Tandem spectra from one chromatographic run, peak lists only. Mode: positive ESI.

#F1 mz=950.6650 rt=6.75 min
```
89.0572 <1191>,
114.0561 <284>,
118.0947 <300>,
133.0860 <1450>,
175.1364 <405>,
177.1082 <413>,
219.1215 <559>,
249.1599 <267>,
255.0412 <284>,
255.1659 <332>,
255.2314 <10000>,
256.2340 <2852>,
299.2630 <567>,
323.2586 <308>,
420.2148 <267>,
424.2442 <267>,
654.3613 <276>,
810.3054 <340>,
918.6014 <284>,
933.6387 <608>,
947.5826 <446>,
950.6657 <8770>
```

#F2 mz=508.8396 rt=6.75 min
```
85.9734 <444>,
87.0429 <333>,
89.0599 <685>,
95.0865 <518>,
133.0845 <1017>,
152.0666 <555>,
177.1095 <583>,
204.0510 <407>,
210.1158 <509>,
221.1377 <379>,
227.1999 <10000>,
228.2021 <1110>,
254.1507 <370>,
255.2334 <8809>,
256.2383 <962>,
283.1757 <370>,
284.1416 <379>,
289.1589 <463>,
319.7422 <370>,
465.3558 <398>,
506.3572 <370>,
507.2924 <750>
```

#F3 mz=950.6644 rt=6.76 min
```
89.0564 <837>,
100.9389 <175>,
107.0718 <158>,
133.0827 <771>,
177.1135 <404>,
211.2088 <183>,
255.2310 <10000>,
256.2332 <700>,
257.2358 <283>,
271.2039 <158>,
273.2677 <137>,
299.2635 <250>,
343.2847 <154>,
387.3079 <208>,
479.3206 <137>,
649.4040 <154>,
753.4913 <154>,
870.5586 <146>,
895.1898 <163>,
933.6504 <271>,
948.5523 <183>,
950.6642 <3970>
```

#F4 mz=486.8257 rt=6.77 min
```
81.0672 <416>,
89.0584 <1058>,
133.0856 <984>,
144.0771 <416>,
177.1122 <576>,
188.1035 <788>,
211.2050 <379>,
233.2291 <350>,
255.2297 <10000>,
256.2313 <1517>,
257.2314 <343>,
277.1749 <277>,
333.2008 <350>,
367.3031 <394>,
413.2522 <372>,
413.2862 <401>,
425.3025 <372>,
457.2748 <328>,
478.3086 <853>,
478.8239 <467>,
479.3203 <299>,
485.2724 <3210>
```

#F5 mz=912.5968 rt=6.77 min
```
133.0906 <174>,
178.9154 <131>,
183.1196 <154>,
255.2326 <1339>,
256.2367 <515>,
257.2386 <372>,
301.1539 <174>,
408.0877 <182>,
421.0568 <131>,
609.3400 <190>,
684.3717 <178>,
687.4257 <135>,
729.3812 <154>,
849.4583 <238>,
908.6367 <562>,
909.0182 <226>,
909.4459 <685>,
909.6530 <218>,
910.4304 <186>,
910.5917 <135>,
910.6536 <218>,
912.5950 <10000>
```

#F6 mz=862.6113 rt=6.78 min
```
87.0428 <166>,
89.0583 <329>,
90.0613 <196>,
133.0837 <819>,
175.0960 <107>,
177.1115 <349>,
253.2131 <169>,
255.1354 <103>,
255.2313 <10000>,
256.2349 <1669>,
299.2534 <178>,
343.2799 <117>,
387.3102 <205>,
845.5928 <240>,
846.5850 <103>,
862.6099 <4712>
```

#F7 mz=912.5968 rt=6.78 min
```
89.0588 <461>,
135.0932 <197>,
162.0043 <118>,
177.1152 <139>,
233.1540 <171>,
255.2291 <1579>,
256.2341 <1179>,
540.9479 <136>,
669.1402 <132>,
675.3997 <129>,
683.3755 <322>,
699.3682 <150>,
811.2267 <150>,
869.6448 <121>,
908.6084 <171>,
908.6516 <396>,
909.4349 <275>,
909.4934 <147>,
909.6449 <443>,
910.4406 <329>,
910.6160 <218>,
912.5961 <10000>
```

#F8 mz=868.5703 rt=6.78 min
```
177.1138 <128>,
255.2307 <647>,
256.2325 <612>,
257.2382 <223>,
639.3572 <244>,
864.6147 <619>,
865.6292 <357>,
866.6358 <186>,
868.5695 <10000>
```

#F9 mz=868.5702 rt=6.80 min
```
89.0582 <144>,
255.2319 <718>,
256.2335 <605>,
257.2358 <252>,
639.3547 <296>,
864.6092 <574>,
865.6285 <160>,
868.5707 <10000>
```

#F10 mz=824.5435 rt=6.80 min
```
89.0611 <190>,
255.2321 <573>,
256.2324 <326>,
257.2365 <137>,
595.3254 <258>,
820.5916 <286>,
821.6168 <142>,
824.5435 <10000>
```

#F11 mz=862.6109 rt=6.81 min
```
87.0419 <114>,
89.0584 <649>,
133.0845 <898>,
177.1112 <504>,
255.1833 <114>,
255.2306 <10000>,
256.2343 <1816>,
257.2376 <244>,
299.2635 <135>,
845.5923 <163>,
859.5003 <148>,
859.5840 <106>,
862.6096 <4380>
```

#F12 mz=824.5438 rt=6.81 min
```
255.2314 <581>,
256.2318 <452>,
257.2356 <241>,
595.3275 <361>,
820.5970 <427>,
821.5867 <135>,
824.5430 <10000>
```

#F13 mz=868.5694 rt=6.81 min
```
255.2300 <845>,
256.2331 <608>,
257.2359 <274>,
639.3593 <127>,
864.6107 <569>,
865.6122 <299>,
866.5010 <114>,
868.5691 <10000>
```

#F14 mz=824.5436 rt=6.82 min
```
133.0857 <128>,
255.2305 <623>,
256.2343 <364>,
257.2369 <257>,
595.3306 <170>,
820.5958 <315>,
821.5946 <143>,
824.5438 <10000>
```

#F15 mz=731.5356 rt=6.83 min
```
89.0585 <512>,
133.0841 <643>,
177.1110 <178>,
255.2313 <10000>,
256.2349 <1730>,
257.2390 <132>,
507.2732 <111>,
713.5031 <523>,
714.5150 <192>,
731.5372 <1479>
```

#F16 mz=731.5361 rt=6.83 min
```
89.0588 <534>,
133.0851 <785>,
177.1118 <248>,
221.1367 <107>,
255.2308 <10000>,
256.2347 <1797>,
257.2356 <148>,
713.5074 <1039>,
714.5106 <394>,
731.5357 <2742>
```

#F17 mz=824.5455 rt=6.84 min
```
133.0866 <196>,
255.2312 <696>,
256.2397 <344>,
257.2350 <344>,
595.3254 <197>,
820.5883 <386>,
821.5957 <283>,
824.5432 <10000>
```

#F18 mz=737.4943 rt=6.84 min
```
735.4868 <10000>,
737.4946 <1134>
```

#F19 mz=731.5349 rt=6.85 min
```
89.0589 <424>,
133.0850 <695>,
177.1114 <293>,
255.2309 <10000>,
256.2340 <1667>,
257.2365 <166>,
507.2768 <112>,
713.5054 <951>,
714.5084 <373>,
715.5081 <120>,
731.5341 <2891>
```

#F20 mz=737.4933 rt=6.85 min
```
507.2780 <106>,
735.4874 <10000>,
737.4929 <1053>
```

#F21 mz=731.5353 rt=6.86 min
```
89.0592 <530>,
133.0848 <611>,
177.1101 <162>,
255.2309 <10000>,
256.2339 <1448>,
257.2352 <196>,
507.2787 <160>,
713.5089 <665>,
714.5065 <257>,
731.5348 <1685>
```

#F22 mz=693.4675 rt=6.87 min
```
463.2510 <128>,
691.4611 <10000>,
693.4680 <1041>
```

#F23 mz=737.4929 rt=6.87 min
```
507.2745 <122>,
735.4879 <10000>,
737.4939 <1147>
```

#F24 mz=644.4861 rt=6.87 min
```
89.0590 <438>,
133.0858 <445>,
177.1094 <180>,
255.2310 <10000>,
256.2346 <1886>,
257.2355 <165>,
625.4523 <871>,
626.4572 <316>,
642.4784 <3743>,
644.4825 <341>
```

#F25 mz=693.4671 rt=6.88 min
```
463.2497 <104>,
691.4612 <10000>,
693.4681 <1085>
```

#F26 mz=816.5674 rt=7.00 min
```
99.0895 <267>,
131.0894 <565>,
143.1041 <787>,
154.9046 <290>,
171.1366 <10000>,
172.1409 <2676>,
198.1081 <260>,
215.1276 <401>,
215.1655 <580>,
255.1393 <282>,
265.1671 <416>,
376.2374 <364>,
457.3316 <357>,
500.3254 <334>,
520.2768 <334>,
577.3052 <267>,
736.8182 <297>,
758.4397 <334>,
812.4611 <327>,
813.4885 <409>,
814.5220 <275>,
816.5735 <9243>
```

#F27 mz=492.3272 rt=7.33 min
```
85.1029 <526>,
89.0566 <954>,
108.0729 <493>,
142.1674 <510>,
166.0931 <707>,
172.1391 <724>,
177.1598 <559>,
199.1701 <707>,
213.1136 <576>,
221.1510 <493>,
233.1306 <510>,
267.1754 <609>,
281.2465 <543>,
281.3288 <543>,
283.1710 <1266>,
283.2601 <10000>,
284.2701 <3027>,
309.1874 <493>,
325.2807 <526>,
359.2428 <477>,
379.2272 <526>,
479.3955 <872>
```

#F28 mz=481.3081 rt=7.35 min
```
85.1011 <284>,
87.0440 <468>,
95.0833 <634>,
124.0787 <493>,
133.0851 <1653>,
144.0779 <551>,
155.0889 <300>,
177.1091 <901>,
178.0984 <384>,
210.1177 <309>,
221.1385 <434>,
239.2367 <443>,
244.1813 <300>,
245.2284 <284>,
283.2628 <8032>,
284.2633 <1385>,
304.7827 <284>,
397.4481 <359>,
441.0791 <284>,
474.0716 <384>,
479.3334 <718>,
481.3087 <10000>
```

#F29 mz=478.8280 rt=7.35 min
```
85.0991 <502>,
87.0430 <903>,
89.0574 <2732>,
100.9611 <923>,
102.0650 <703>,
111.1104 <562>,
133.0837 <2369>,
139.0746 <623>,
175.0955 <602>,
177.0785 <562>,
177.1139 <1024>,
221.1377 <844>,
254.1467 <522>,
265.1567 <542>,
283.2614 <10000>,
284.2619 <2751>,
285.2742 <542>,
286.2766 <903>,
329.2279 <602>,
415.2439 <542>,
457.2233 <703>,
470.3206 <522>
```

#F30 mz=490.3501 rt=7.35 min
```
89.0586 <1410>,
102.0667 <851>,
127.1531 <984>,
133.0869 <905>,
143.1054 <745>,
171.1339 <1543>,
190.7709 <771>,
193.0821 <1117>,
199.1204 <958>,
205.0133 <798>,
208.1405 <825>,
221.1386 <1729>,
255.2342 <1197>,
283.2623 <10000>,
284.2662 <2313>,
315.8086 <798>,
445.7216 <718>,
451.2301 <665>,
459.2975 <745>,
487.3619 <1250>,
488.2912 <1968>,
488.8044 <1356>
```

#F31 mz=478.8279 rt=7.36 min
```
85.1018 <350>,
89.0578 <726>,
109.0998 <532>,
123.1143 <376>,
133.0846 <1284>,
140.0672 <272>,
164.9168 <376>,
177.1139 <843>,
183.1007 <311>,
191.1757 <272>,
210.1148 <402>,
221.1344 <402>,
229.1601 <298>,
239.2383 <830>,
254.1465 <480>,
283.2638 <10000>,
284.2644 <2386>,
285.2686 <895>,
327.2998 <324>,
353.1939 <428>,
357.3518 <285>,
470.3047 <324>
```

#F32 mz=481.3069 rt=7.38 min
```
87.0440 <142>,
89.0586 <984>,
133.0856 <230>,
144.0756 <163>,
166.0953 <285>,
175.0957 <159>,
175.1115 <168>,
177.1111 <394>,
188.1114 <193>,
213.1435 <155>,
239.2391 <427>,
243.1480 <159>,
283.2626 <4126>,
284.2664 <976>,
285.2678 <151>,
332.1622 <214>,
417.1134 <151>,
444.2738 <168>,
465.0640 <159>,
478.8325 <218>,
479.3285 <289>,
481.3073 <10000>
```

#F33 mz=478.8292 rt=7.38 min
```
81.0719 <347>,
89.0593 <320>,
90.0615 <614>,
111.1168 <467>,
121.0955 <347>,
122.0617 <414>,
133.0858 <1295>,
168.0656 <494>,
174.0772 <507>,
176.9291 <334>,
177.1087 <320>,
188.1040 <441>,
232.1241 <334>,
239.1676 <347>,
239.2335 <775>,
256.2315 <427>,
283.2617 <10000>,
284.2733 <1376>,
329.1836 <507>,
399.2226 <387>,
435.2276 <347>,
476.8516 <507>
```

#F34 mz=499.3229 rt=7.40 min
```
89.0567 <606>,
109.0972 <834>,
133.0903 <446>,
164.1020 <320>,
166.0893 <411>,
171.1366 <1097>,
188.0986 <411>,
191.1242 <400>,
254.1402 <354>,
278.2013 <423>,
283.2278 <457>,
283.2657 <2881>,
284.2634 <491>,
292.1951 <366>,
298.1614 <423>,
381.3113 <366>,
440.7572 <366>,
475.3548 <400>,
492.8260 <400>,
496.3311 <583>,
497.2900 <343>,
499.3241 <10000>
```

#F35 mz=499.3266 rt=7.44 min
```
83.0850 <1416>,
148.1201 <964>,
173.1213 <542>,
283.2661 <1144>,
329.1837 <994>,
332.0947 <482>,
369.2308 <1175>,
377.1737 <723>,
421.2258 <693>,
426.2632 <572>,
457.3309 <1536>,
471.2660 <663>,
481.2565 <512>,
482.2582 <632>,
496.3038 <873>,
499.3270 <10000>
```

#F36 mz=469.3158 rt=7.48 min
```
85.0321 <780>,
89.0427 <680>,
133.0851 <1479>,
146.8792 <420>,
173.9929 <380>,
196.0844 <600>,
199.1253 <680>,
205.0970 <580>,
205.1962 <500>,
210.0628 <360>,
210.1846 <440>,
274.3148 <660>,
276.0497 <500>,
315.2840 <420>,
385.7273 <460>,
407.2982 <520>,
412.3005 <600>,
418.7311 <820>,
423.3459 <440>,
466.5537 <580>,
466.9011 <540>,
469.3168 <10000>
```

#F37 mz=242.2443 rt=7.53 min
```
81.0323 <889>,
85.0999 <4578>,
97.0992 <1156>,
99.1182 <1956>,
103.0414 <1467>,
139.0768 <1467>,
163.1002 <978>,
238.8605 <844>,
242.2472 <10000>
```

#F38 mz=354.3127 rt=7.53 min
```
75.0267 <2390>,
77.0065 <769>,
81.0684 <1236>,
97.1059 <1044>,
99.0629 <1236>,
117.0730 <1896>,
129.0714 <851>,
135.0819 <769>,
153.1704 <659>,
167.1455 <659>,
185.1269 <714>,
203.8776 <522>,
312.3280 <659>,
313.2859 <2307>,
313.3286 <961>,
331.0343 <742>,
331.3037 <10000>,
332.3094 <2966>,
333.3047 <494>,
334.2893 <714>,
335.2935 <687>,
347.2962 <659>
```

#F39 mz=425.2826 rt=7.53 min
```
95.0868 <10000>,
153.0401 <6970>,
255.0717 <5152>,
261.1272 <5456>,
284.2645 <4848>,
337.3232 <7274>,
384.7329 <6665>,
388.4642 <5456>,
406.2981 <5456>
```

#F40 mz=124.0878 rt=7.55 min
```
124.0382 <3616>,
124.0848 <10000>
```

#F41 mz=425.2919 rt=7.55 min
```
97.0645 <823>,
135.1119 <854>,
185.9235 <945>,
199.0885 <793>,
233.1854 <1067>,
255.2134 <975>,
308.9728 <762>,
334.1856 <488>,
379.3056 <549>,
385.1533 <945>,
405.3253 <518>,
423.2610 <549>,
425.2883 <10000>
```

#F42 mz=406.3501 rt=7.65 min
```
89.0579 <470>,
208.1249 <385>,
221.0281 <577>,
244.8646 <427>,
268.1931 <342>,
283.2628 <10000>,
284.2737 <2971>,
389.3178 <1218>,
389.3599 <1089>,
390.8375 <705>,
403.0127 <790>
```

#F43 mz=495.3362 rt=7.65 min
```
85.0829 <305>,
87.0471 <213>,
89.0588 <323>,
102.0660 <296>,
117.0904 <277>,
133.0877 <305>,
134.0742 <231>,
175.1291 <305>,
190.9035 <213>,
213.0722 <222>,
221.1403 <370>,
239.1317 <203>,
282.9176 <249>,
283.1696 <268>,
283.2612 <10000>,
284.2644 <1405>,
313.0425 <314>,
357.1995 <222>,
368.7918 <287>,
457.3519 <203>,
477.3782 <518>,
495.3294 <841>
```

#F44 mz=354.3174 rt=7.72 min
```
75.0252 <840>,
88.0278 <782>,
107.0479 <928>,
113.0777 <1044>,
117.0735 <2725>,
118.0736 <1218>,
121.0627 <928>,
125.1265 <782>,
131.0908 <1392>,
145.1026 <812>,
147.0814 <2145>,
163.1127 <812>,
211.1869 <870>,
243.0879 <870>,
295.2923 <1565>,
313.2904 <1246>,
313.3166 <928>,
314.2895 <1102>,
331.3016 <10000>,
332.3058 <1449>,
333.3252 <956>,
354.3220 <3711>
```

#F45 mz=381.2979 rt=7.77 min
```
171.0636 <746>,
270.2734 <789>,
279.2645 <640>,
294.2866 <426>,
321.1726 <469>,
338.3421 <1982>,
348.2848 <341>,
361.1103 <704>,
363.3161 <831>,
370.0208 <490>,
381.2927 <10000>
```

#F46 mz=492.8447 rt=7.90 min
```
89.0575 <1785>,
99.1165 <724>,
127.1067 <453>,
133.0838 <621>,
168.1113 <492>,
171.1366 <556>,
177.1128 <1125>,
179.1756 <479>,
200.1751 <492>,
222.1439 <362>,
225.0515 <518>,
284.2672 <401>,
311.2942 <10000>,
312.2978 <1100>,
312.3345 <362>,
313.3093 <699>,
327.2014 <375>,
355.3194 <388>,
366.9637 <388>,
415.2267 <453>,
454.3375 <518>,
460.2729 <427>
```

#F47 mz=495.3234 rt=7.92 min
```
83.0863 <355>,
97.1038 <273>,
131.0669 <190>,
133.0848 <1268>,
134.0932 <438>,
175.0927 <317>,
177.1089 <266>,
188.1023 <209>,
199.1350 <235>,
200.8687 <197>,
203.1201 <203>,
223.1565 <228>,
282.2852 <323>,
297.2881 <190>,
309.1534 <203>,
309.1838 <368>,
311.2158 <342>,
311.2948 <6914>,
311.3756 <254>,
312.2951 <1516>,
493.3510 <526>,
495.3208 <10000>
```

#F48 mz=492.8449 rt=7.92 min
```
89.0582 <536>,
98.9821 <428>,
133.0848 <696>,
166.0952 <482>,
171.1380 <937>,
177.1129 <1901>,
188.1064 <629>,
199.1632 <415>,
221.1389 <375>,
227.2060 <1111>,
261.1314 <321>,
265.1583 <402>,
267.2784 <361>,
309.7010 <335>,
311.2298 <294>,
311.2957 <10000>,
312.2998 <495>,
351.1971 <442>,
439.3253 <335>,
440.3602 <388>,
475.1584 <335>,
484.8425 <709>
```

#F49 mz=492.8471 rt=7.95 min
```
80.0540 <709>,
81.0683 <734>,
89.0569 <1076>,
98.9802 <758>,
99.1180 <734>,
133.0835 <2250>,
144.0725 <734>,
188.1013 <807>,
219.1263 <905>,
237.9763 <782>,
263.1432 <709>,
265.1569 <758>,
297.2731 <1027>,
311.1627 <856>,
311.2529 <831>,
311.2912 <10000>,
312.3000 <3472>,
355.2101 <905>,
377.2050 <978>,
475.3794 <709>,
491.2893 <709>,
492.8490 <1027>
```

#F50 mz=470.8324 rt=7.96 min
```
89.0586 <1494>,
111.0722 <1158>,
133.0848 <4421>,
135.0977 <1158>,
135.1196 <1006>,
148.9333 <732>,
162.9061 <945>,
189.0485 <945>,
227.2037 <1219>,
237.1319 <1036>,
243.8421 <823>,
255.2270 <762>,
267.2606 <1036>,
283.1786 <915>,
299.7263 <1067>,
311.2226 <762>,
311.2921 <10000>,
312.2987 <1586>,
321.2314 <945>,
329.1850 <1097>,
362.8381 <823>,
427.2584 <854>
```

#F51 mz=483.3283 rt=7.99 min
```
89.0580 <1843>,
175.1167 <1282>,
225.9901 <875>,
229.0125 <812>,
282.0587 <1094>,
283.2613 <750>,
289.2359 <812>,
311.2931 <2219>,
312.3194 <906>,
313.2757 <906>,
342.2985 <781>,
467.4255 <938>,
480.3300 <1344>,
481.3422 <1719>,
483.3272 <10000>
```

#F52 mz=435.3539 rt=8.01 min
```
98.9839 <10000>,
100.9863 <618>,
157.9993 <879>,
160.9722 <522>,
191.0821 <855>,
195.1702 <1069>,
229.0111 <689>,
271.1017 <618>,
283.2642 <546>,
311.3109 <760>,
329.1982 <665>,
377.0185 <760>,
419.1270 <451>,
421.3537 <570>,
429.1434 <784>,
433.2983 <1045>
```

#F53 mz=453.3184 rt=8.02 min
```
143.1027 <460>,
147.1202 <353>,
194.9635 <322>,
219.1203 <291>,
219.9688 <322>,
265.7852 <429>,
288.1248 <291>,
311.2867 <644>,
371.2249 <568>,
372.8142 <552>,
398.8313 <506>,
450.7885 <445>,
451.7907 <1135>,
453.3162 <10000>
```

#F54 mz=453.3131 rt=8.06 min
```
176.9495 <5455>,
178.9381 <7882>,
196.9578 <9701>,
201.9450 <5760>,
233.0880 <6062>,
277.2966 <5455>,
283.1735 <10000>,
289.0998 <7277>,
311.2967 <8791>,
323.2482 <9090>,
396.8432 <8486>,
451.3356 <6062>
```

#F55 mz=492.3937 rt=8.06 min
```
98.9844 <550>,
133.9276 <675>,
183.2114 <675>,
201.0045 <800>,
218.9120 <825>,
219.1642 <550>,
222.1810 <750>,
256.2394 <650>,
267.1597 <625>,
311.2915 <10000>,
312.2966 <1425>,
329.9207 <575>,
363.1772 <425>,
458.3872 <400>,
475.3726 <825>,
476.3809 <400>,
489.3467 <850>
```

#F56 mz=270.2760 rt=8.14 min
```
83.0864 <909>,
111.0802 <657>,
123.1147 <631>,
167.1032 <757>,
176.1211 <833>,
252.2578 <1187>,
270.2769 <10000>
```

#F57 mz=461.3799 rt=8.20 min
```
138.0906 <240>,
155.1416 <321>,
162.9053 <206>,
163.1507 <378>,
167.0622 <378>,
195.1257 <1168>,
251.1632 <206>,
262.0468 <481>,
295.1985 <264>,
311.2946 <10000>,
312.2953 <2268>,
313.2992 <641>,
347.2242 <355>,
382.2630 <206>,
415.2096 <264>,
420.7460 <252>,
459.4001 <389>
```

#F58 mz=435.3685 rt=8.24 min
```
98.9830 <10000>,
116.9876 <828>,
178.9982 <375>,
198.9853 <513>,
215.0069 <513>,
281.1140 <966>,
295.0761 <493>,
311.2886 <1854>,
312.2939 <908>,
315.0042 <552>,
333.1484 <434>,
391.3209 <395>,
433.3035 <1558>
```

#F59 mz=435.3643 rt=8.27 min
```
80.9761 <417>,
98.9828 <10000>,
147.1185 <447>,
164.9826 <328>,
173.0008 <417>,
178.1319 <283>,
194.9934 <313>,
213.0089 <715>,
215.0104 <715>,
253.1553 <477>,
267.0757 <477>,
274.2613 <283>,
285.0834 <358>,
311.2328 <328>,
311.2938 <1729>,
312.2451 <343>,
313.2986 <313>,
343.1931 <388>,
370.2174 <298>,
377.1978 <343>,
415.2226 <462>,
433.2962 <1699>
```

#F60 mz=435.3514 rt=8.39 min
```
90.9738 <372>,
98.9837 <10000>,
116.9929 <605>,
183.1214 <488>,
197.0074 <1140>,
199.1705 <674>,
200.0170 <605>,
210.9895 <419>,
229.0002 <1070>,
248.0656 <558>,
319.1317 <488>,
343.1792 <465>,
350.7657 <395>,
364.1830 <372>,
392.2834 <535>,
433.2914 <698>
```

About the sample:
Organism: Homo sapiens
Mass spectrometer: maXis impact HD
Sample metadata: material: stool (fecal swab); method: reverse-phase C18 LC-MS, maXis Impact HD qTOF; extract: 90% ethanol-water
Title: American Gut Phase 1 - Metabolomics
